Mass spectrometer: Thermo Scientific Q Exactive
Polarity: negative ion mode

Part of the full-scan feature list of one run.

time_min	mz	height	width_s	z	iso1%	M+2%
11.35	103.022	2.3e5	31	-	-	-
11.35	245.221	7.0e5	12	-	-	-
11.35	365.139	3.7e5	24	-	-	-
11.35	242.052	3.7e5	44	-	-	-
11.35	373.126	3.2e5	35	-	-	-
11.36	179.056	1.6e6	33	-	-	-
11.36	239.077	8.4e5	32	-	-	-
11.36	185.172	4.8e5	7	-	-	-
11.36	73.020	4.8e5	18	-	-	-
11.36	76.039	2.0e5	29	-	-	-
11.36	89.043	1.6e6	30	-	-	-
11.36	247.102	1.2e6	32	-	-	-
11.36	75.000	6.7e5	18	-	-	-
11.36	233.103	2.4e5	8	-	-	-
11.37	565.230	1.3e6	34	-	-	-
11.37	267.079	1.0e6	39	-	-	-
11.37	129.056	6.2e5	13	-	-	-
11.37	87.027	3.0e5	30	-	-	-
11.37	250.076	6.0e5	44	-	-	-
11.37	453.163	3.3e5	29	-	-	-
11.37	117.929	2.6e5	35	-	-	-
11.37	186.081	2.4e5	31	-	-	-
11.38	187.080	1.5e6	33	-	-	-
11.38	92.063	3.3e5	10	-	-	-
11.38	174.038	2.3e5	34	-	-	-
11.38	118.082	2.1e5	12	-	-	-
11.38	166.062	9.9e5	31	-	-	-
11.38	156.027	5.9e5	40	-	-	-
11.38	148.052	5.5e5	8	-	-	-
11.38	122.045	5.4e5	4	-	-	-
11.38	131.044	5.1e5	35	-	-	-
11.38	184.981	5.0e5	9	-	-	-
11.38	106.041	4.9e5	2	1	12	-
11.38	223.057	4.0e5	12	-	-	-
11.39	207.058	3.1e5	46	-	-	-
11.39	245.244	2.4e5	24	-	-	-
11.40	184.994	9.6e5	6	-	-	-
11.40	244.972	4.9e5	6	-	-	-
11.40	377.147	4.4e5	34	-	-	-
11.40	191.020	3.4e5	43	-	-	-
11.40	392.150	2.9e5	13	-	-	-
11.40	220.945	2.5e5	6	-	-	-
11.40	92.006	2.2e5	6	-	-	-
11.40	244.953	2.0e5	11	-	-	-
11.40	247.944	1.9e5	6	-	-	-
11.40	378.141	1.0e6	32	-	-	-
11.40	102.046	1.9e5	29	-	-	-
11.42	183.061	1.9e5	32	-	-	-
11.42	431.181	6.6e5	24	-	-	-
11.42	303.103	2.3e5	12	-	-	-
11.43	75.009	8.1e5	3	-	-	-
11.43	122.045	5.1e5	2	-	-	-
11.43	158.939	3.2e5	27	-	-	-
11.44	118.023	9.4e5	12	-	-	-
11.44	119.024	2.1e5	9	-	-	-
11.45	126.905	4.3e5	5	-	-	-
11.45	117.060	2.5e5	2	-	-	-
11.45	184.993	2.4e5	1	-	-	-
11.45	231.099	2.0e5	8	-	-	-
11.45	106.041	6.7e5	1	-	-	-
11.45	120.057	1.9e5	24	-	-	-
11.46	122.045	5.0e5	9	-	-	-
11.47	184.997	1.2e6	5	-	-	-
11.47	101.024	6.1e5	13	-	-	-
11.47	244.976	5.9e5	4	-	-	-
11.47	131.091	5.0e5	2	-	-	-
11.47	220.949	3.3e5	4	-	-	-
11.47	92.007	2.7e5	5	-	-	-
11.47	247.948	2.6e5	4	-	-	-
11.47	116.979	2.5e5	5	-	-	-
11.47	75.009	7.7e5	2	-	-	-
11.48	381.150	3.3e5	33	-	-	-
11.48	117.059	2.0e5	2	-	-	-
11.49	129.019	5.6e5	17	-	-	-
11.49	185.156	1.1e6	3	-	-	-
11.49	101.024	5.9e5	2	-	-	-
11.49	245.220	5.5e5	8	-	-	-
11.49	212.093	4.7e5	14	1	16	-
11.49	92.062	2.6e5	4	-	-	-
11.49	248.197	2.5e5	10	-	-	-
11.50	184.998	8.3e5	4	-	-	-
11.50	75.009	8.1e5	2	-	-	-
11.50	131.091	5.6e5	3	-	-	-
11.50	244.979	3.9e5	3	-	-	-
11.50	232.083	2.8e5	6	-	-	-
11.50	303.145	2.0e5	9	-	-	-
11.51	222.047	1.0e6	33	-	-	-
11.51	136.892	6.3e5	2	-	-	-
11.51	215.033	4.7e5	28	-	-	-
11.51	135.895	2.4e5	2	-	-	-
11.51	116.973	3.4e5	24	-	-	-
11.51	103.040	3.0e5	34	-	-	-
11.52	185.155	8.9e5	4	-	-	-
11.52	126.905	3.7e5	2	-	-	-
11.53	275.114	4.9e5	13	-	-	-
11.54	245.223	3.6e5	3	-	-	-
11.54	148.052	3.6e5	6	-	-	-
11.54	99.009	2.6e5	42	-	-	-
11.54	248.200	2.0e5	3	-	-	-
11.55	106.041	2.9e5	2	-	-	-
11.55	131.091	5.6e5	66	-	-	-
11.56	288.109	2.5e5	7	-	-	-
11.57	245.217	3.4e5	4	-	-	-
11.57	304.061	8.7e5	13	-	-	-
11.60	184.978	2.0e5	3	-	-	-
11.60	148.044	2.9e5	38	-	-	-
11.61	114.056	2.7e5	26	-	-	-
11.62	140.965	2.0e5	8	-	-	-
11.66	156.030	2.2e5	8	-	-	-
11.67	185.155	3.4e5	4	-	-	-
11.67	140.963	2.1e5	3	-	-	-
11.68	233.103	2.3e5	10	1	15	-
11.69	179.038	9.1e5	172	-	-	-
11.70	103.040	2.2e5	2	-	-	-
11.71	126.905	4.8e5	46	-	-	-
11.75	103.040	2.3e5	5	-	-	-
11.75	141.070	2.1e5	8	-	-	-
11.79	140.965	2.1e5	14	-	-	-
11.83	784.151	5.8e5	8	1	30	9
11.83	232.083	2.8e5	7	-	-	-
11.84	102.056	3.6e5	30	-	-	-
11.84	391.572	2.1e5	9	2	38	-
11.84	94.030	5.9e5	11	-	-	-
11.85	138.020	7.6e5	13	-	-	-
11.86	182.010	1.2e6	10	1	8	-
11.86	189.041	3.9e5	24	-	-	-
11.86	103.040	2.3e5	10	-	-	-
11.88	114.936	9.9e5	38	-	-	-
11.92	288.109	2.6e5	8	-	-	-
11.92	135.895	2.3e5	31	-	-	-
11.93	140.963	2.1e5	3	-	-	-
11.94	114.936	1.0e6	2	-	-	-
11.94	141.071	2.0e5	3	-	-	-
11.98	140.964	2.0e5	4	-	-	-
12.01	296.942	5.2e5	24	-	-	-
12.02	141.070	2.1e5	3	-	-	-
12.06	254.991	2.3e5	8	-	-	-
12.06	140.965	1.9e5	6	-	-	-
12.07	114.936	1.2e6	7	-	-	-
12.08	205.072	6.7e5	13	-	-	-
12.08	664.118	5.6e5	9	1	25	8
12.09	141.071	2.0e5	5	-	-	-
12.10	147.947	2.0e5	60	-	-	-
12.11	103.040	2.2e5	8	-	-	-
12.11	106.041	4.1e5	2	-	-	-
12.12	191.056	2.3e5	40	-	-	-
12.12	140.963	2.1e5	2	-	-	-
12.16	103.040	2.2e5	6	-	-	-
12.17	141.071	2.0e5	5	-	-	-
12.20	140.963	2.0e5	3	-	-	-
12.21	347.104	2.3e5	25	1	14	-
12.23	141.071	1.9e5	2	-	-	-
12.24	177.041	3.4e5	20	-	-	-
12.26	103.040	2.4e5	7	-	-	-
12.26	152.002	2.4e5	33	-	-	-
12.28	106.041	4.4e5	1	-	-	-
12.29	119.017	1.0e6	95	-	-	-
12.30	298.948	6.9e5	21	-	-	-
12.31	86.000	1.6e6	129	-	-	-
12.33	320.093	1.6e6	15	1	11	-
12.33	296.952	1.5e6	23	1	6	-
12.33	112.937	2.4e5	9	-	-	-
12.34	235.954	3.9e5	40	-	-	-
12.36	193.035	1.6e6	26	1	8	-
12.36	262.093	2.2e5	8	1	14	-
12.37	140.964	1.9e5	6	-	-	-
12.43	132.868	5.9e5	2	-	-	-
12.43	134.865	3.8e5	2	-	-	-
12.45	181.010	4.2e5	63	-	-	-
12.45	140.963	2.0e5	9	-	-	-
12.46	172.958	2.5e5	66	-	-	-
12.47	126.905	3.9e5	11	-	-	-
12.49	141.070	2.0e5	8	-	-	-
12.50	126.905	3.9e5	1	-	-	-
12.53	132.868	7.5e5	2	-	-	-
12.53	134.865	4.7e5	1	-	-	-
12.53	92.928	2.1e5	2	-	-	-
12.53	136.863	2.0e5	2	-	-	-
12.53	119.947	1.9e5	11	-	-	-
12.58	126.905	3.8e5	4	-	-	-
12.61	140.964	2.0e5	5	-	-	-
12.61	116.935	1.6e6	39	-	-	-
12.61	215.838	2.4e5	31	-	-	-
12.61	100.986	2.3e5	71	-	-	-
12.62	112.986	7.0e5	129	-	-	-
12.63	214.833	2.4e5	13	-	-	-
12.64	127.897	1.1e6	58	-	-	-
12.64	212.835	2.2e5	13	-	-	-
12.65	126.905	3.6e5	8	-	-	-
12.66	141.071	2.1e5	9	-	-	-
12.66	106.041	3.7e5	1	-	-	-
12.67	146.103	1.9e5	4	-	-	-
12.69	140.963	2.0e5	8	-	-	-
12.72	132.965	2.3e5	6	-	-	-
12.73	305.905	2.6e5	7	-	-	-
12.74	231.024	2.8e5	17	-	-	-
12.75	250.031	2.1e5	18	-	-	-
12.75	193.065	3.3e5	8	-	-	-
12.76	132.030	2.8e5	7	-	-	-
12.76	175.036	4.2e5	7	-	-	-
12.76	306.252	2.2e5	3	-	-	-
12.77	146.103	4.7e5	4	-	-	-
12.78	88.040	4.7e5	21	-	-	-
12.78	168.028	1.1e6	14	-	-	-
12.78	315.081	3.0e5	7	-	-	-
12.78	404.057	3.0e5	10	-	-	-
12.78	133.063	2.9e5	4	-	-	-
12.78	475.112	2.1e5	12	1	21	-
12.79	228.049	6.3e5	10	-	-	-
12.79	306.248	3.6e5	6	1	11	-
12.79	261.987	2.3e5	9	-	-	-
12.80	132.868	8.2e5	2	-	-	-
12.80	134.865	4.3e5	2	-	-	-
12.80	133.064	2.6e5	6	-	-	-
12.80	136.863	2.1e5	2	-	-	-
12.81	289.124	2.4e5	10	1	15	-
12.81	126.905	3.6e5	5	-	-	-
12.81	245.971	2.0e5	8	-	-	-
12.82	209.042	2.1e5	10	-	-	-
12.83	403.556	1.0e6	11	1	11	-
12.84	613.161	5.7e5	8	1	29	-
12.84	272.089	5.1e5	14	1	10	-
12.85	132.868	1.5e6	2	-	-	-
12.85	135.895	9.9e5	2	-	-	-
12.85	225.004	8.8e5	22	-	-	-
12.85	98.967	8.7e5	2	-	-	-
12.85	132.900	4.1e5	2	-	-	-
12.85	136.863	3.8e5	2	-	-	-
12.85	137.892	2.8e5	2	-	-	-
12.85	221.053	2.6e5	2	-	-	-
12.86	635.143	2.8e5	12	-	-	-
12.87	173.057	3.9e5	8	-	-	-
12.87	361.997	4.4e5	17	-	-	-
12.90	328.080	2.4e5	6	-	-	-
12.90	440.133	1.4e6	6	1	18	3
12.92	158.043	2.2e5	19	-	-	-
12.92	103.040	3.7e5	279	-	-	-
12.92	406.002	3.2e5	11	1	20	-
12.92	96.990	2.2e5	3	-	-	-
12.92	141.070	2.1e5	8	-	-	-
12.93	370.128	4.6e5	7	1	21	-
12.93	382.551	1.0e6	9	2	28	-
12.93	304.061	7.2e5	16	-	-	-
12.93	294.013	4.8e5	21	-	-	-
12.93	217.072	4.7e5	6	-	-	-
12.93	321.051	2.1e5	7	-	-	-
12.94	200.054	9.0e5	22	1	8	-
12.94	72.009	4.5e5	32	-	-	-
12.94	245.067	2.6e5	9	-	-	-
12.94	140.963	2.1e5	2	-	-	-
12.94	367.057	2.1e5	6	-	-	-
12.95	96.930	3.9e5	2	-	-	-
12.95	279.035	2.7e5	12	-	-	-
12.95	191.056	2.6e5	37	-	-	-
12.96	203.056	1.1e6	5	1	9	-
12.96	305.045	6.8e5	23	-	-	-
12.96	219.051	5.1e5	18	1	9	-
12.96	563.124	4.3e5	6	1	22	-
12.96	235.992	3.8e5	5	-	-	-
12.96	136.024	2.5e5	30	-	-	-
12.96	306.250	2.4e5	11	-	-	-
12.96	317.099	2.2e5	4	-	-	-
12.96	353.050	1.9e5	16	-	-	-
12.96	163.025	2.9e5	40	-	-	-
12.96	314.966	2.1e5	9	-	-	-
12.96	296.009	2.1e5	19	-	-	-
12.97	118.093	4.2e5	4	-	-	-
12.97	133.064	3.6e5	4	-	-	-
12.97	233.992	3.1e5	19	-	-	-
12.97	344.006	2.6e5	5	-	-	-
12.97	259.062	2.0e5	8	-	-	-
12.98	302.534	1.4e6	8	2	21	-
12.98	260.058	8.6e5	9	-	-	-
12.98	179.038	8.1e5	13	-	-	-
12.98	126.905	4.1e5	13	-	-	-
12.98	337.035	3.2e5	7	1	15	-
12.98	426.026	2.1e5	11	-	-	-
12.98	241.994	3.7e5	8	-	-	-
12.98	238.000	2.7e5	9	-	-	-
12.98	628.057	2.6e5	9	1	26	-
12.99	252.915	5.7e5	6	-	-	-
12.99	144.067	4.0e5	26	1	15	-
13.00	174.937	1.2e6	5	-	-	-
13.00	402.029	9.8e5	6	-	-	-
13.00	216.910	9.2e5	7	-	-	-
13.00	97.959	7.7e5	6	-	-	-
13.00	196.885	5.8e5	5	-	-	-
13.00	178.963	5.8e5	8	-	-	-
13.00	118.942	6.5e5	8	-	-	-
13.00	196.923	6.2e5	4	-	-	-
13.00	293.019	6.0e5	6	-	-	-
13.00	118.010	3.4e5	15	-	-	-
13.01	160.062	1.2e6	10	1	8	-
13.01	144.078	1.2e6	9	1	5	-
13.01	88.988	7.3e5	20	-	-	-
13.01	133.062	2.8e5	23	-	-	-
13.01	387.036	2.2e5	5	-	-	-
13.04	535.037	4.4e5	8	-	-	-
13.04	209.009	2.9e5	7	-	-	-
13.06	194.906	1.3e6	26	-	-	-
13.06	189.041	1.0e6	29	1	8	-
13.06	132.868	9.7e5	7	-	-	-
13.06	135.895	8.2e5	10	-	-	-
13.06	85.030	4.0e5	14	-	-	-
13.06	132.900	3.3e5	10	-	-	-
13.06	111.009	3.2e5	10	-	-	-
13.06	137.892	2.8e5	8	-	-	-
13.06	165.019	2.8e5	52	-	-	-
13.06	289.068	2.6e5	7	-	-	-
13.09	129.019	1.1e6	10	-	-	-
13.09	118.091	3.8e5	13	-	-	-
13.09	299.025	3.5e5	13	-	-	-
13.09	353.078	3.1e5	10	-	-	-
13.12	613.141	1.5e6	8	1	21	-
13.12	157.014	4.8e5	10	-	-	-
13.12	145.117	4.3e5	15	-	-	-
13.12	99.926	2.7e5	28	-	-	-
13.12	247.094	2.3e5	10	-	-	-
13.12	406.002	2.2e5	13	-	-	-
13.15	127.051	1.5e6	13	1	5	-
13.15	321.088	1.3e6	15	1	9	4
13.15	227.065	8.0e5	13	1	8	-
13.15	587.030	5.9e5	10	1	16	-
13.15	432.559	4.5e5	8	2	33	-
13.15	167.044	3.9e5	12	-	-	-
13.15	189.052	3.7e5	8	-	-	-
13.15	571.068	3.0e5	8	-	-	-
13.15	146.059	2.4e5	12	-	-	-
13.18	87.009	7.8e5	123	-	-	-
13.18	252.486	4.7e5	8	-	-	-
13.18	115.921	4.2e5	22	-	-	-
13.18	505.979	3.5e5	10	-	-	-
13.18	244.113	3.5e5	143	-	-	-
13.18	447.091	3.0e5	8	-	-	-
13.18	145.008	2.3e5	12	-	-	-
13.20	354.062	1.4e6	10	1	13	-
13.20	156.028	3.1e5	12	-	-	-
13.20	208.058	2.7e5	14	-	-	-
13.20	261.073	2.1e5	8	-	-	-
13.23	378.098	3.7e5	10	-	-	-
13.23	249.987	2.9e5	14	-	-	-
13.23	343.092	2.4e5	10	-	-	-
13.26	146.966	8.0e5	10	-	-	-
13.26	248.072	3.6e5	19	-	-	-
13.26	235.954	3.3e5	19	-	-	-
13.26	236.953	3.2e5	27	-	-	-
13.26	610.114	2.8e5	8	1	18	-
13.26	141.070	2.3e5	28	-	-	-
13.26	278.001	2.1e5	10	-	-	-
13.29	186.038	4.3e5	15	-	-	-
13.29	195.906	2.0e5	27	-	-	-
13.29	261.062	2.0e5	29	-	-	-
13.32	338.067	1.2e6	10	1	12	-
13.34	289.010	1.0e6	8	2	23	-
13.34	323.029	8.1e5	15	1	10	-
13.34	333.060	8.1e5	8	-	-	-
13.34	296.052	5.6e5	8	-	-	-
13.34	205.036	5.5e5	19	-	-	-
13.34	300.049	2.7e5	17	-	-	-
13.34	429.105	2.5e5	5	-	-	-
13.34	313.974	2.5e5	8	-	-	-
13.34	174.016	2.3e5	14	-	-	-
13.34	601.009	2.1e5	8	-	-	-
13.37	171.007	1.0e6	15	-	-	-
13.37	110.985	7.0e5	15	-	-	-
13.37	98.967	6.6e5	7	-	-	-
13.37	535.085	6.4e5	10	2	33	-
13.37	78.959	4.9e5	12	-	-	-
13.37	132.900	4.7e5	7	-	-	-
13.37	292.073	3.4e5	8	-	-	-
13.37	213.950	2.8e5	8	-	-	-
13.37	166.975	2.6e5	17	-	-	-
13.40	540.054	6.4e5	10	1	17	-
13.40	237.084	3.0e5	7	-	-	-
13.43	174.993	8.9e5	128	-	-	-
13.43	129.056	6.9e5	318	-	-	-
13.43	318.096	5.5e5	8	-	-	-
13.43	201.026	3.4e5	87	-	-	-
13.43	162.894	1.9e5	24	-	-	-
13.49	166.015	1.7e6	17	-	-	-
13.49	275.125	1.1e6	8	1	12	-
13.49	445.054	1.0e6	8	1	11	-
13.49	131.046	3.6e5	22	-	-	-
13.49	402.995	3.1e5	32	-	-	-
13.49	187.109	2.8e5	8	-	-	-
13.49	117.929	2.6e5	47	-	-	-
13.49	287.100	2.3e5	13	-	-	-
13.51	667.567	1.5e6	7	-	-	-
13.51	639.106	1.3e6	7	2	61	-
13.51	273.002	1.2e6	12	1	6	-
13.51	689.047	1.1e6	8	1	25	52
13.51	742.069	1.0e6	10	1	24	-
13.51	335.025	1.0e6	8	2	26	-
13.51	158.939	9.8e5	8	-	-	-
13.51	122.025	7.5e5	20	1	6	-
13.51	247.971	5.6e5	19	1	12	40
13.51	344.020	4.6e5	8	-	-	-
13.51	234.976	4.1e5	132	-	-	-
13.51	633.128	3.5e5	10	1	21	-
13.51	678.056	2.8e5	8	-	-	-
